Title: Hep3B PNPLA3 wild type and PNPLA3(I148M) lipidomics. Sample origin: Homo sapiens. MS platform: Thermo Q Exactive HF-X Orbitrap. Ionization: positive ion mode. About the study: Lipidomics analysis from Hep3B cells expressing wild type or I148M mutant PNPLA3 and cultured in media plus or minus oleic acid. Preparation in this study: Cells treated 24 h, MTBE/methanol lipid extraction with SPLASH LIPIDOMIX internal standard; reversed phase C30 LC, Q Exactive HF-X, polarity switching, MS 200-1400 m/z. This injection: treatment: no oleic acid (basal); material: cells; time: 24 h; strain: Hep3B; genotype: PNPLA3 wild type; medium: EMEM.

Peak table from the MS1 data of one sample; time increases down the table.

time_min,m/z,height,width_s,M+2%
11.75,1506.2216,1.9e6,10,-
11.75,892.5905,1.3e6,7,-
11.75,1466.1133,1.2e6,10,-
11.75,861.6190,1.2e6,20,-
11.75,751.5996,1.1e6,10,-
11.75,1480.1217,9.4e5,11,-
11.77,1537.1923,5.5e6,9,43
11.77,826.5584,3.1e6,14,-
11.77,1504.1326,2.9e6,10,57
11.77,837.6090,1.5e6,17,-
11.77,784.9903,1.0e6,8,-
11.77,496.4202,7.8e5,19,-
11.78,791.0462,3.3e6,15,-
11.78,779.1901,1.6e6,15,-
11.78,792.0642,1.6e6,14,-
11.78,887.6355,1.0e6,8,-
11.78,823.5438,1.0e6,26,-
11.78,863.5629,7.6e5,9,-
11.79,778.2023,3.2e6,14,-
11.79,1052.7083,2.7e6,10,-
11.79,1561.1871,1.5e6,9,-
11.79,1528.1261,1.4e6,22,-
11.79,801.9063,1.2e6,10,-
11.81,1568.1621,4.7e6,10,44
11.81,1591.1542,1.2e6,10,-
11.81,1572.1156,1.0e6,7,-
11.81,302.7883,9.5e5,7,-
11.82,1530.1480,6.3e6,11,51
11.82,1500.1823,2.8e6,11,-
11.82,1554.1432,2.3e6,13,-
11.82,848.6174,1.2e6,38,-
11.82,881.5952,1.1e6,11,-
11.82,411.7692,7.5e5,9,-
11.82,1564.2117,6.5e5,6,-
11.84,830.5667,4.2e6,28,-
11.84,1492.1298,3.2e6,11,41
11.84,1592.1605,3.0e6,10,84
11.84,784.7184,1.1e6,10,-
11.87,740.6433,3.0e6,14,-
11.87,752.5696,2.7e6,14,-
11.87,1495.1418,1.4e6,21,-
11.87,367.3207,1.3e6,16,-
11.87,741.6334,1.3e6,12,-
11.87,570.5477,8.4e5,7,-
11.87,803.8938,7.8e5,7,-
11.88,339.2891,4.9e6,10,-
11.88,341.3048,4.5e6,11,-
11.88,794.5943,3.8e6,11,-
11.88,1488.0983,2.3e6,12,-
11.88,777.5643,2.2e6,11,-
11.88,820.6061,1.8e6,8,-
11.88,1524.0998,1.6e6,10,-
11.88,828.6219,9.7e5,39,-
11.90,1526.1118,2.6e6,9,-
11.90,818.6054,1.6e6,23,-
11.90,852.5723,1.3e6,18,-
11.90,684.2026,1.1e6,10,-
11.90,302.7924,9.3e5,17,-
11.90,817.3872,8.6e5,6,-
11.90,746.9481,8.6e5,10,-
11.91,1519.1451,2.9e6,11,-
11.91,743.6035,1.5e6,12,-
11.91,1521.1544,1.1e6,10,-
11.92,601.5188,4.8e6,8,-
11.92,1574.1141,1.7e6,10,-
11.94,1550.1160,5.4e6,10,60
11.94,563.5034,2.7e6,10,-
11.94,1471.0567,1.1e6,5,-
11.94,685.2032,6.7e5,6,-
11.95,1512.0987,4.3e6,10,83
11.95,930.6050,3.8e6,6,-
11.95,1508.0685,3.7e6,7,50
11.95,788.5153,3.0e6,5,-
11.95,760.3695,2.0e6,5,-
11.95,1520.1484,1.8e6,10,-
11.95,911.5622,1.4e6,8,-
11.95,804.4890,1.1e6,4,-
11.95,773.6302,9.6e5,10,-
11.97,813.6098,4.4e6,19,-
11.97,653.5497,2.8e6,7,-
11.97,1655.1099,2.1e6,4,66
11.97,1525.1001,1.4e6,8,-
11.98,628.5379,1.9e6,13,-
11.98,1470.0539,1.3e6,6,-
11.98,913.5768,1.3e6,5,-
11.98,1559.0866,9.3e5,9,-
12.00,800.5415,8.2e5,5,-
12.00,302.7884,7.1e5,5,-
12.01,792.5898,3.7e6,17,-
12.01,214.3983,2.3e6,24,-
12.01,850.5596,9.5e5,11,-
12.01,1496.0683,9.4e5,5,108
12.01,786.5470,6.3e5,7,-
12.03,790.5362,1.7e6,13,-
12.03,693.5616,1.4e6,20,-
12.03,527.4347,7.2e5,28,-
12.04,752.5187,1.1e6,7,-
12.04,600.4678,9.7e5,32,-
12.05,793.5926,2.4e6,14,-
12.05,589.5191,2.0e6,8,-
12.05,819.5711,1.4e6,23,-
12.05,1500.0934,1.3e6,17,-
12.05,683.6572,7.5e5,22,-
12.07,1520.0644,7.5e5,7,-
12.07,797.5442,5.9e5,9,-
12.08,713.6556,3.0e6,9,-
12.08,1306.0632,1.3e6,8,-
12.08,1345.0825,9.8e5,6,-
12.08,282.2789,9.5e5,15,-
12.08,1564.1254,8.0e5,10,-
12.08,688.5208,7.9e5,24,-
12.08,695.6448,6.0e5,3,-
12.10,1501.1031,9.7e5,11,-
12.10,639.5338,7.3e5,10,-
12.10,765.5232,6.0e5,7,-
12.10,1277.8087,5.2e5,4,-
12.11,1098.0133,6.8e6,5,27
12.11,613.5185,5.0e6,7,-
12.11,692.5586,3.5e6,17,-
12.11,264.2684,3.2e6,7,-
12.11,502.4979,2.9e6,7,-
12.11,776.5173,2.5e6,6,-
12.11,576.4751,2.0e6,8,-
12.11,1076.0315,1.1e6,3,-
12.11,1522.0832,1.1e6,7,-
12.11,628.4992,1.1e6,25,-
12.11,496.4206,8.3e5,25,-
12.11,802.5355,7.8e5,4,-
12.11,880.5900,6.4e5,4,-
12.11,685.2027,6.3e5,9,-
12.13,582.5567,2.2e6,7,-
12.13,614.4834,2.0e6,26,-
12.13,1307.0677,1.3e6,7,-
12.13,565.5191,1.2e6,8,-
12.13,1344.0785,1.1e6,10,-
12.13,512.4156,9.2e5,22,-
12.13,602.5220,8.1e5,9,-
12.13,1346.0871,6.3e5,3,-
12.13,1292.0486,5.5e5,5,-
12.14,716.5571,2.3e6,30,-
12.14,1078.7245,7.7e5,8,-
12.14,1568.0834,7.7e5,4,-
12.14,719.6079,6.0e5,14,-
12.14,693.6859,5.9e5,9,-
12.14,784.5375,5.3e5,10,-
12.16,864.5751,1.3e6,9,-
12.16,805.5545,6.0e5,20,-
12.17,1560.1162,6.7e5,4,-
12.18,818.5671,2.3e6,21,-
12.18,641.5496,1.7e6,6,-
12.18,592.5379,1.0e6,17,-
12.18,723.5102,7.1e5,20,-
12.18,901.5792,6.4e5,5,-
12.20,918.6064,2.0e6,6,26
12.20,657.5933,1.2e6,16,-
12.20,728.5206,6.8e5,22,-
12.21,836.5430,5.4e6,16,-
12.21,776.5444,3.6e6,14,-
12.21,886.6318,2.4e6,16,-
12.21,1628.1113,9.1e5,5,-
12.21,790.6010,7.6e5,16,-
12.23,681.6502,5.0e6,26,-
12.23,804.5507,1.2e6,23,-
12.23,852.5080,7.1e5,10,-
12.23,860.5409,6.1e5,12,-
12.24,718.6460,1.0e6,15,-
12.24,858.5242,7.3e5,12,-
12.26,667.6135,1.9e6,28,-
12.26,887.6357,1.4e6,16,-
12.26,829.6255,5.7e5,17,-
12.26,452.3944,5.4e5,18,-
12.26,730.6823,5.3e5,7,-
12.27,682.6534,2.3e6,30,-
12.27,844.5835,2.3e6,8,-
12.27,591.5345,2.2e6,16,-
12.27,723.6013,1.9e6,18,-
12.27,745.6558,1.9e6,15,-
12.27,702.5357,1.3e6,60,-
12.27,540.4469,1.0e6,36,-
12.27,699.6028,9.6e5,32,-
12.27,571.4608,7.5e5,24,-
12.27,613.4798,5.3e5,5,-
12.29,820.5805,2.1e6,12,-
12.29,274.2738,1.6e6,23,-
12.29,658.5095,1.5e6,60,-
12.29,556.4418,1.2e6,59,-
12.29,313.3209,6.3e5,17,-
12.29,608.5240,6.2e5,5,-
12.29,833.6521,6.1e5,8,-
12.29,849.6213,5.5e5,19,-
12.30,832.5823,6.5e6,28,-
12.30,683.6080,1.6e6,26,-
12.30,482.4051,1.2e6,27,-
12.30,666.6584,9.9e5,32,-
12.30,707.6044,9.6e5,12,-
12.30,666.6014,8.3e5,19,-
12.30,246.1010,7.7e5,29,-
12.30,704.5545,5.4e5,7,-
12.32,526.4311,1.7e6,33,-
12.32,729.6608,1.5e6,14,-
12.32,702.6511,1.1e6,30,-
12.32,724.6044,8.1e5,22,-
12.32,742.5728,8.0e5,19,-
12.32,854.6372,6.6e5,12,-
12.32,700.6067,5.4e5,18,-
12.33,570.4572,1.6e6,57,-
12.33,584.4728,1.0e6,32,-
12.35,822.5420,1.6e6,10,-
12.35,665.5985,1.4e6,20,-
12.35,848.5549,7.7e5,22,-
12.35,790.5745,5.8e5,5,-
12.36,833.5860,3.1e6,27,-
12.36,665.6552,1.9e6,34,-
12.36,791.0499,8.7e5,5,-
12.36,468.3889,6.6e5,20,-
12.36,726.5426,6.5e5,5,-
12.38,718.5738,5.8e6,15,13
12.38,227.0702,1.1e6,50,-
12.38,644.4939,9.4e5,28,-
12.38,882.5979,8.5e5,5,-
12.38,615.4869,7.3e5,23,-
12.38,804.6135,7.0e5,8,-
12.38,964.7798,5.4e5,5,-
12.39,856.5819,5.1e6,4,-
12.39,564.5347,3.7e6,6,-
12.39,586.5167,1.4e6,5,-
12.39,744.5889,1.4e6,10,-
12.39,828.5759,8.2e5,5,-
12.39,703.5411,5.6e5,20,-
12.41,932.6223,6.4e6,6,-
12.41,655.5656,4.4e6,6,-
12.41,546.5240,3.3e6,6,-
12.41,824.5405,1.1e6,4,-
12.41,916.5985,1.1e6,5,-
12.42,772.5269,2.7e6,10,-
12.42,778.6065,1.6e6,3,-
12.42,601.5179,1.6e6,6,-
12.42,632.5252,1.4e6,5,-
12.44,728.7860,6.2e6,4,-
12.44,740.4206,5.9e6,4,-
12.44,1568.1585,3.9e6,6,98
12.44,741.4363,3.0e6,4,-
12.44,1544.1554,2.6e6,25,-
12.44,1518.1427,2.3e6,13,-
12.44,1465.1664,2.2e6,5,-
12.44,1502.1164,2.0e6,10,-
12.44,1476.0985,1.8e6,4,-
12.44,757.6209,1.5e6,6,-
12.44,1490.1114,1.4e6,4,-
12.45,1491.1159,2.3e6,4,76
12.45,1516.1288,2.1e6,6,-
12.45,759.0681,2.0e6,5,-
12.45,1594.1787,1.8e6,5,-
12.47,734.2115,2.5e6,5,-
12.48,889.5807,4.2e6,6,-
12.48,734.9471,2.3e6,7,-
12.49,214.4005,4.0e6,10,-
12.49,1506.1384,2.6e6,7,-
12.49,1517.1323,2.1e6,10,-
12.49,1623.1416,1.9e6,3,-
12.49,767.0521,1.8e6,4,-
12.49,1650.1598,1.6e6,6,-
12.51,1519.1457,3.2e6,16,-
12.51,1596.1911,2.2e6,10,-
12.52,766.7555,6.9e6,9,-
12.52,760.7351,3.6e6,7,-
12.52,740.4273,2.7e6,5,-
12.52,765.6003,1.8e6,20,-
12.54,767.7736,3.1e6,9,-
12.54,302.7910,1.5e6,21,-
12.55,760.1794,2.9e6,8,-
12.55,1518.6443,1.8e6,10,-
12.57,1138.8577,2.1e6,15,-
12.58,651.5349,5.5e6,9,-
12.58,760.1996,4.7e6,16,-
12.58,755.4756,3.0e6,4,-
12.58,1532.1527,2.6e6,23,-
12.58,1578.1471,2.1e6,7,-
12.58,1584.0965,1.3e6,4,-
12.59,761.6515,6.9e6,14,-
12.59,760.9684,4.6e6,8,-
12.59,772.0760,4.2e6,8,-
12.59,760.2190,2.7e6,8,-
12.59,1543.1469,2.6e6,17,-
12.61,1151.8662,2.4e6,12,-
12.62,1531.6496,4.4e6,6,-
12.62,760.4331,3.9e6,16,-
12.62,728.6040,3.2e6,7,-
12.62,779.5584,2.3e6,13,-
12.62,1533.1578,1.8e6,9,-
12.64,910.6470,6.9e6,6,-
12.64,551.5038,3.0e6,8,-
12.64,790.6134,3.0e6,16,-
12.64,313.2734,2.7e6,5,-
12.64,302.7944,1.4e6,24,-
12.64,844.5369,1.4e6,5,-
12.65,214.3976,4.2e6,17,-
12.65,1542.1450,2.7e6,15,-
12.65,1151.3643,1.9e6,8,-
12.65,799.5444,1.8e6,15,-
12.67,1532.6544,2.6e6,12,-
12.67,1162.8564,1.4e6,7,-
12.68,771.5747,3.4e6,14,-
12.68,1544.6585,1.5e6,7,-
12.68,1625.1614,9.9e5,6,-
12.70,760.4558,2.6e6,6,-
12.70,788.6501,1.3e6,14,-
12.71,820.5851,7.0e6,9,23
12.71,766.7493,5.5e6,15,-
12.71,814.5597,5.4e6,12,-
12.71,1549.1879,3.7e6,10,-
12.73,882.6063,6.5e6,6,-
12.73,1452.0998,4.2e6,12,-
12.74,786.6860,3.0e6,17,-
12.74,1573.1942,2.5e6,17,-
12.74,865.5793,1.8e6,8,-
12.76,1436.0690,5.6e6,7,54
12.76,740.5194,5.1e6,9,-
12.76,750.5433,3.6e6,7,-
12.76,890.5920,1.1e6,6,-
12.77,1507.1420,3.1e6,12,-
12.77,1500.0996,1.6e6,6,-
12.77,735.6116,1.4e6,9,-
12.78,1462.0842,5.4e6,8,47
12.78,754.4939,5.4e6,15,-
12.78,786.6675,2.5e6,8,-
12.78,793.0866,1.6e6,14,-
12.80,798.5404,2.6e6,27,-
12.80,1000.9003,2.2e6,18,-
12.80,1533.1585,1.0e6,7,-
12.81,780.5541,2.4e6,10,-
12.83,1506.1388,6.4e6,11,-
12.83,920.6219,2.6e6,4,-
12.83,1526.1125,1.6e6,10,-
12.83,702.5354,8.2e5,8,-
12.84,963.9055,5.6e6,7,34
12.84,766.5359,4.9e6,8,-
12.84,1531.1459,3.7e6,19,-
12.84,643.5657,2.3e6,4,-
12.84,682.6534,1.4e6,15,-
12.84,1557.1577,1.1e6,26,-
12.84,683.6077,9.3e5,8,-
12.84,844.5383,9.2e5,6,-
12.84,540.4475,8.5e5,7,-
12.86,866.5889,5.2e6,8,-
12.86,1488.0965,3.8e6,9,56
12.86,810.6891,2.2e6,8,-
12.86,824.6155,1.8e6,30,-
12.86,780.1925,1.6e6,17,-
12.86,738.6534,8.2e5,7,-
12.86,202.6467,6.7e5,6,-
12.87,832.5820,5.2e6,9,-
12.87,1570.1786,4.8e6,11,83
12.87,1596.1935,2.5e6,11,-
12.87,864.5752,2.2e6,5,-
12.87,806.5691,1.5e6,13,-
12.87,665.6554,1.1e6,9,-
12.87,584.4725,8.4e5,5,-
12.90,1554.1472,6.2e6,18,52
12.90,1486.0836,4.1e6,8,-
12.90,803.8972,1.6e6,13,-
12.92,1005.8561,2.4e6,9,-
12.92,817.3891,1.7e6,14,-
12.92,754.6163,1.6e6,24,-
12.92,512.4157,7.5e5,4,-
12.92,202.6512,6.6e5,9,-
12.93,341.3047,1.4e6,7,-
12.93,1604.1623,1.2e6,16,-
12.94,1502.1157,2.7e6,14,-
12.96,214.3954,2.8e6,9,-
12.96,768.3780,1.3e6,9,-
12.97,579.5349,5.7e6,10,-
12.97,1919.8749,2.4e6,5,-
12.97,1932.3703,1.9e6,7,-
12.97,908.6219,1.8e6,10,-
12.97,1916.8948,1.4e6,5,-
12.99,1558.0921,5.0e6,10,51
12.99,1006.8620,1.7e6,14,-
12.99,1536.6022,1.6e6,6,-
12.99,1930.8830,1.3e6,8,-
12.99,774.5624,1.0e6,6,-
12.99,1929.3995,9.8e5,6,-
12.99,552.5351,7.2e5,4,-
13.00,631.5654,2.4e6,11,-
13.00,806.5059,2.2e6,10,-
13.00,820.5852,2.0e6,10,-
13.00,1547.5952,1.6e6,7,-
13.00,1516.1277,1.5e6,16,-
13.00,787.5253,1.4e6,8,-
13.00,852.5070,1.3e6,6,-
13.00,1916.3911,1.2e6,7,-
13.00,1561.1087,1.1e6,10,-
13.00,764.3449,8.8e5,7,-
13.02,762.3659,6.8e6,12,-
13.02,774.8163,6.8e6,10,-
13.02,775.8337,3.1e6,10,-
13.02,763.3550,2.9e6,10,-
13.02,1931.8749,1.9e6,8,-
13.03,214.3982,2.2e6,9,-
13.03,607.5568,1.4e6,13,-
